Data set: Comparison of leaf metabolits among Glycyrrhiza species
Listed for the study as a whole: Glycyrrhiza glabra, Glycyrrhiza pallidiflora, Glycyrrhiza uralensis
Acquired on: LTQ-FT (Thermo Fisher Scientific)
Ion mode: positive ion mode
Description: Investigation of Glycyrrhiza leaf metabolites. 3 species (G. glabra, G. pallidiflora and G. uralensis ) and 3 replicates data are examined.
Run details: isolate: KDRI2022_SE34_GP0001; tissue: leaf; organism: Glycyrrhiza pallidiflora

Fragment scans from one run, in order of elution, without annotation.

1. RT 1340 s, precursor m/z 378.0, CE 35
S [above 25% of base peak]:
309.9

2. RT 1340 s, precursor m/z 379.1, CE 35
S [above 25% of base peak]:
233.0,311.0
M [5-25%]:
169.0,215.1,310.0,361.0

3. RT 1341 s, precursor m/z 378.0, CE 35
S [above 25% of base peak]:
310.0

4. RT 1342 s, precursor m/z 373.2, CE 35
S [above 25% of base peak]:
193.2,203.1,355.2
M [5-25%]:
147.1,211.1
W [below 5%]:
185.1,201.1,253.1,283.2,313.2,337.2,364.1

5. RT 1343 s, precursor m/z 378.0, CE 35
S [above 25% of base peak]:
310.0

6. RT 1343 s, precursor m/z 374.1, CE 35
S [above 25% of base peak]:
147.1,193.3,194.1,203.1,204.2,338.9,356.4
M [5-25%]:
119.1,211.1,212.2,337.9,355.1
W [below 5%]:
314.3,350.9

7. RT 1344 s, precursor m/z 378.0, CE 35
S [above 25% of base peak]:
310.0

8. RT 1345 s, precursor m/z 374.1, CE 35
S [above 25% of base peak]:
147.1,203.1,356.3
M [5-25%]:
193.2,194.2,204.0,211.1,212.2,338.5,339.1,355.2,356.9
W [below 5%]:
119.0,314.1

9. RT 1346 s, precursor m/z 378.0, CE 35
S [above 25% of base peak]:
310.0

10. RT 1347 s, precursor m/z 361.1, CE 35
S [above 25% of base peak]:
199.2,301.2
M [5-25%]:
185.1,241.3,343.3
W [below 5%]:
208.1,209.3,271.3,299.3,317.2,323.0,333.3,344.0,352.0

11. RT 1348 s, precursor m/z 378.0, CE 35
S [above 25% of base peak]:
309.9

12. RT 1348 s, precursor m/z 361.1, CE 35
S [above 25% of base peak]:
199.1,301.2
M [5-25%]:
185.2,241.0,271.2,343.2
W [below 5%]:
203.2,208.2,209.3,317.2,326.0,339.3,344.2,351.9

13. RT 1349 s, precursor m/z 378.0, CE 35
S [above 25% of base peak]:
310.0

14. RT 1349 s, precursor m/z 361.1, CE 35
S [above 25% of base peak]:
199.2,301.2
M [5-25%]:
185.2,241.2,343.2
W [below 5%]:
192.7,203.2,208.1,209.3,240.0,266.2,271.2,279.9,317.4

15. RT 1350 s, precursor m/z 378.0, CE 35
S [above 25% of base peak]:
310.0
W [below 5%]:
215.2

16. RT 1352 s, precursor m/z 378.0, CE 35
S [above 25% of base peak]:
310.0

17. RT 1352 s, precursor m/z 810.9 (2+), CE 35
S [above 25% of base peak]:
679.8,680.4,736.4,737.0,788.1,1164.5
M [5-25%]:
666.1,722.4,723.1,793.3,994.4,1065.5,1165.6,1221.5

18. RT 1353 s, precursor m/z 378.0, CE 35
S [above 25% of base peak]:
310.0

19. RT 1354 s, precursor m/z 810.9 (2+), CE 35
S [above 25% of base peak]:
679.8,680.5,736.6
M [5-25%]:
666.1,722.4,723.1,737.5,788.1,793.2,1065.5,1164.6,1165.5,1221.5,1222.6

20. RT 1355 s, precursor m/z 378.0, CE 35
S [above 25% of base peak]:
310.0

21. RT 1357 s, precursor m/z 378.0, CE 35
S [above 25% of base peak]:
310.0

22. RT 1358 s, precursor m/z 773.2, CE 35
S [above 25% of base peak]:
303.1,465.0,611.1,627.0
M [5-25%]:
449.1,610.4
W [below 5%]:
345.1,369.2,413.2,431.2,447.2,593.2,641.2,755.1

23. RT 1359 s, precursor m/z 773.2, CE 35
S [above 25% of base peak]:
303.1,465.1,611.0,627.0
M [5-25%]:
449.2,610.3
W [below 5%]:
345.1,369.2,413.2,431.2,447.2,481.1,489.1,755.1

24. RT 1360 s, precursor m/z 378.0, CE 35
S [above 25% of base peak]:
310.0

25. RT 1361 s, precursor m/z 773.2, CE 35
S [above 25% of base peak]:
303.1,465.1,611.0,626.9
M [5-25%]:
449.2
W [below 5%]:
345.2,369.2,413.2,431.1,447.2,489.1,575.0,593.1,755.2

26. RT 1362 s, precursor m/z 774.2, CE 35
S [above 25% of base peak]:
303.1,304.1,465.2,466.2,612.1,628.0,756.2
M [5-25%]:
413.6,448.9,450.1,464.5,582.0,611.0,627.0

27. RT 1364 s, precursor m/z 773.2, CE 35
S [above 25% of base peak]:
303.1,465.0,611.0,626.9
M [5-25%]:
449.1
W [below 5%]:
345.2,369.2,413.2,431.1,447.1,575.1,593.1,610.4,755.2

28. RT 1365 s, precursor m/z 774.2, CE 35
S [above 25% of base peak]:
304.1,465.1,466.1,612.1,628.0
M [5-25%]:
303.1,388.2,450.3,594.1,610.5,611.3,626.9,756.3
W [below 5%]:
431.0

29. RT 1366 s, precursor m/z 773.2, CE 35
S [above 25% of base peak]:
303.1,465.1,610.9,626.9
M [5-25%]:
449.1,755.1
W [below 5%]:
345.2,369.1,413.0,431.1,447.1,489.2,575.2,593.0

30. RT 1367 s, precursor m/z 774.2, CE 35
S [above 25% of base peak]:
303.1,304.1,465.1,466.1,612.0,628.0,756.3
M [5-25%]:
414.1,432.2,449.0,570.4,594.0,626.7,755.7

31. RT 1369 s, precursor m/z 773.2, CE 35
S [above 25% of base peak]:
303.1,465.0,611.0,627.0
M [5-25%]:
449.2,755.1
W [below 5%]:
345.1,369.2,413.2,431.2,447.1,579.2,593.2,737.2

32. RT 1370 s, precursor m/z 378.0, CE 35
S [above 25% of base peak]:
310.0

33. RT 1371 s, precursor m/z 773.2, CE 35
S [above 25% of base peak]:
303.1,465.0,611.0,626.9
M [5-25%]:
449.1,755.0
W [below 5%]:
345.2,369.1,413.2,431.2,447.1,575.2,592.9,737.2

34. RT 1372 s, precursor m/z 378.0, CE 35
S [above 25% of base peak]:
310.0

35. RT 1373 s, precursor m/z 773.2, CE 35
S [above 25% of base peak]:
303.1,465.1,610.9,627.0
M [5-25%]:
449.1
W [below 5%]:
345.2,369.2,413.1,431.1,447.1,489.1,575.2,593.1,755.2

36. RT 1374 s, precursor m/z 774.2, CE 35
S [above 25% of base peak]:
303.1,304.2,465.1,466.1,611.9,628.0
M [5-25%]:
449.0,450.1,610.9,627.1,755.6,756.4
W [below 5%]:
508.1,594.0

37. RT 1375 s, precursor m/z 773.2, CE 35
S [above 25% of base peak]:
303.1,465.0,610.9,626.9
M [5-25%]:
449.2
W [below 5%]:
345.1,369.3,413.1,431.2,447.1,489.2,755.1

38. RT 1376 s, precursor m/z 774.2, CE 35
S [above 25% of base peak]:
303.1,304.1,465.0,466.1,612.1,628.0
M [5-25%]:
449.3,450.2,611.1,627.0,756.1
W [below 5%]:
413.1,448.3,610.3

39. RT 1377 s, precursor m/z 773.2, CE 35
S [above 25% of base peak]:
303.1,465.1,610.9,627.1
M [5-25%]:
449.1
W [below 5%]:
345.2,369.2,413.2,431.1,447.2,593.1,626.5,755.2

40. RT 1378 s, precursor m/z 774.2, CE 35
S [above 25% of base peak]:
303.1,304.1,465.1,466.1,612.0,628.0
M [5-25%]:
449.1,450.2,611.2,627.0
W [below 5%]:
345.1,413.2,594.2,756.1

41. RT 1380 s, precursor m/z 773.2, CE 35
S [above 25% of base peak]:
303.1,465.1,611.0,627.0
M [5-25%]:
449.2
W [below 5%]:
345.1,369.1,413.2,431.0,447.0,593.2,755.2

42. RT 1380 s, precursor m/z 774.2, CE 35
S [above 25% of base peak]:
303.1,304.1,465.1,466.1,612.1,628.0
M [5-25%]:
449.1,450.1,611.4,627.0,756.2
W [below 5%]:
345.0,346.2,610.2

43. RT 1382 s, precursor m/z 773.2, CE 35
S [above 25% of base peak]:
303.1,465.0,611.0,626.9
M [5-25%]:
449.2
W [below 5%]:
345.1,369.2,413.1,431.3,447.2,593.2,755.1

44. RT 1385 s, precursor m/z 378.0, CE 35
S [above 25% of base peak]:
310.0

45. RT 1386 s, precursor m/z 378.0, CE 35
S [above 25% of base peak]:
310.0

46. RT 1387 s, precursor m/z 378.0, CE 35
S [above 25% of base peak]:
310.0

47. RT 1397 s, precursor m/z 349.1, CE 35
S [above 25% of base peak]:
185.0,187.0
W [below 5%]:
244.8,276.2,283.0,289.0,331.1,340.1

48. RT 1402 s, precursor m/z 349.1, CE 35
S [above 25% of base peak]:
185.1,187.1
M [5-25%]:
331.0
W [below 5%]:
289.2,305.2,340.0

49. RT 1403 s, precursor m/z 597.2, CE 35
S [above 25% of base peak]:
387.1,459.1,525.1,553.1,561.0,579.2
M [5-25%]:
435.3,477.1,483.2,509.3,513.1,535.2,543.1,578.5

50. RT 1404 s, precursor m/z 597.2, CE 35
S [above 25% of base peak]:
387.1,459.1,525.1,553.2,561.2,578.9
M [5-25%]:
349.0,398.4,477.3,509.3,512.9,535.3,543.1,557.7

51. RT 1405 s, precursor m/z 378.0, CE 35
S [above 25% of base peak]:
310.0

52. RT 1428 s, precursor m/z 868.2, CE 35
S [above 25% of base peak]:
407.1,408.1,409.2,410.1,425.0,560.1,577.0,578.0,579.0,580.0,698.1,716.1
M [5-25%]:
426.1,697.1

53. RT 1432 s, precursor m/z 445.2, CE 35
S [above 25% of base peak]:
383.2,385.2,427.2
M [5-25%]:
301.1,343.1
W [below 5%]:
283.2,329.1,345.1,347.2,365.2,384.6

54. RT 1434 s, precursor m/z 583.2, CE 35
S [above 25% of base peak]:
529.2,547.1,565.2
M [5-25%]:
379.2,411.2,445.1,462.6,501.7,502.4,510.6,520.9,533.7,539.2,566.4

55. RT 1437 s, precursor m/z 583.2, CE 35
S [above 25% of base peak]:
547.2,565.2
M [5-25%]:
317.3,368.4,379.1,396.3,420.7,463.2,521.4,529.1,533.4,538.8,554.2,566.1

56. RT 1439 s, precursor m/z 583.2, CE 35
S [above 25% of base peak]:
421.1,521.3,539.2,547.1,565.2
M [5-25%]:
335.3,379.3,396.3,445.0,480.9,492.5,509.4,529.0,533.4

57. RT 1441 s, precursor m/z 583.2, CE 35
S [above 25% of base peak]:
547.2,565.1
M [5-25%]:
421.2,457.2,510.8,521.2,529.2,539.1
W [below 5%]:
379.1,433.0,439.1,445.4,462.9,551.3

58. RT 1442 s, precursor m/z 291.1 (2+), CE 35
S [above 25% of base peak]:
123.1,139.0,165.1,273.1
M [5-25%]:
147.1,151.0
W [below 5%]:
169.1,227.2,245.1

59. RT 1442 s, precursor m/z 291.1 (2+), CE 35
S [above 25% of base peak]:
123.1,139.0,165.0,273.1
M [5-25%]:
147.1,151.0
W [below 5%]:
169.1,227.2,245.2

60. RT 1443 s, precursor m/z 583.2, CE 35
S [above 25% of base peak]:
421.3,521.2,547.1,565.3
M [5-25%]:
379.3,389.2,408.9,463.2,492.5,511.2,523.0,529.4,539.1,564.5

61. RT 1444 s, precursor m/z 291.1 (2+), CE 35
S [above 25% of base peak]:
123.0,139.0,151.0,165.0,273.1
M [5-25%]:
147.1,245.2
W [below 5%]:
169.1,227.2,243.2,249.2

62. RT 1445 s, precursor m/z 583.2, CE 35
S [above 25% of base peak]:
421.3,521.3,547.1,565.2
M [5-25%]:
335.3,378.8,445.2,463.1,501.9,523.1,529.3,539.1,554.2,563.1

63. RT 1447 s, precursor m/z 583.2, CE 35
S [above 25% of base peak]:
421.1,521.3,547.2,565.1
M [5-25%]:
233.3,388.9,396.1,445.0,481.3,529.4,533.4,535.1,539.3,566.4

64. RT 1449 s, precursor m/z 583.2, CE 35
S [above 25% of base peak]:
421.3,539.2,547.2,565.1
M [5-25%]:
379.1,403.1,407.3,426.4,473.2,492.8,511.2,521.2,540.1,549.3

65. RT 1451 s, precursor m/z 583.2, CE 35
S [above 25% of base peak]:
421.1,547.2,565.2
M [5-25%]:
369.4,379.2,396.1,445.1,481.1,502.5,511.4,521.2,524.4,539.2,573.8

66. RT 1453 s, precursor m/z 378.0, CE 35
S [above 25% of base peak]:
310.0

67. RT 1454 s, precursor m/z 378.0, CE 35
S [above 25% of base peak]:
310.0

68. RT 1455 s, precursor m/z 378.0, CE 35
S [above 25% of base peak]:
310.0

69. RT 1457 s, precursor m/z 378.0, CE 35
S [above 25% of base peak]:
310.0

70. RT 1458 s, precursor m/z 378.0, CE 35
S [above 25% of base peak]:
310.0

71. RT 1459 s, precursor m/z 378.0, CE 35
S [above 25% of base peak]:
309.9

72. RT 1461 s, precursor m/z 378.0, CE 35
S [above 25% of base peak]:
310.0

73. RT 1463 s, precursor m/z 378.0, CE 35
S [above 25% of base peak]:
310.0

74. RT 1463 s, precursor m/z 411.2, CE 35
S [above 25% of base peak]:
203.1
M [5-25%]:
231.1
W [below 5%]:
249.1,351.1,353.2

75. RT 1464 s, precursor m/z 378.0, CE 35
S [above 25% of base peak]:
310.0

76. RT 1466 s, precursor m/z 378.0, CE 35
S [above 25% of base peak]:
310.0

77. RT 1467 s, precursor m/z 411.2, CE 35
S [above 25% of base peak]:
203.0
M [5-25%]:
231.1
W [below 5%]:
246.2,249.2,351.1,353.3,393.2

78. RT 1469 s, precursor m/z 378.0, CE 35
S [above 25% of base peak]:
310.0

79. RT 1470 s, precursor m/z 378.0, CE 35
S [above 25% of base peak]:
310.0

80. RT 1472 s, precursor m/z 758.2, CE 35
S [above 25% of base peak]:
287.1,288.2,449.1,450.1,595.0,596.1,610.9,612.0
M [5-25%]:
433.2,434.2,740.0
W [below 5%]:
397.2,415.0,739.0

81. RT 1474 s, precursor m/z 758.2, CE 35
S [above 25% of base peak]:
287.1,288.2,449.1,450.1,595.0,596.0,611.0,612.0
M [5-25%]:
433.1,434.1
W [below 5%]:
415.1,476.2,577.1,740.1

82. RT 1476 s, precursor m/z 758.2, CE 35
S [above 25% of base peak]:
287.1,288.2,449.1,450.1,596.1,611.9
M [5-25%]:
433.1,434.1,595.1,610.9,739.9
W [below 5%]:
329.1,458.0,578.1

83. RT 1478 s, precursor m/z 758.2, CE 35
S [above 25% of base peak]:
287.1,288.2,449.1,450.0,596.0,612.0
M [5-25%]:
433.0,434.2,595.2,610.9,740.0
W [below 5%]:
401.2,578.0,722.1

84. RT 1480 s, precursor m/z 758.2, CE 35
S [above 25% of base peak]:
287.1,288.1,449.1,450.2,595.2,596.1,611.1,612.1,740.1
M [5-25%]:
402.1,433.2,434.1,554.6,578.1

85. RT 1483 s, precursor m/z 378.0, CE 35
S [above 25% of base peak]:
310.0

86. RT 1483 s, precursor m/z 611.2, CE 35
S [above 25% of base peak]:
287.1,398.2,448.4,449.2
M [5-25%]:
195.1,366.3,397.2,399.2,437.2,450.2,578.3
W [below 5%]:
369.2,436.2,579.4

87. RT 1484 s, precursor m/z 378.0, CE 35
S [above 25% of base peak]:
310.0

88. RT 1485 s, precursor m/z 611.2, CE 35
S [above 25% of base peak]:
287.1,398.3,448.4,449.2
M [5-25%]:
195.1,366.2,369.2,397.3,399.3,437.2,450.3,578.2
W [below 5%]:
236.2,579.2

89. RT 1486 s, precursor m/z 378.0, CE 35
S [above 25% of base peak]:
310.0

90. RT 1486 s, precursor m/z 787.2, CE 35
S [above 25% of base peak]:
317.1,479.0,625.1,640.9
M [5-25%]:
463.1
W [below 5%]:
302.1,359.2,383.2,427.2,445.2,461.1,623.0,624.3,769.2

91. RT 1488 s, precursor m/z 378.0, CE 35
S [above 25% of base peak]:
310.0
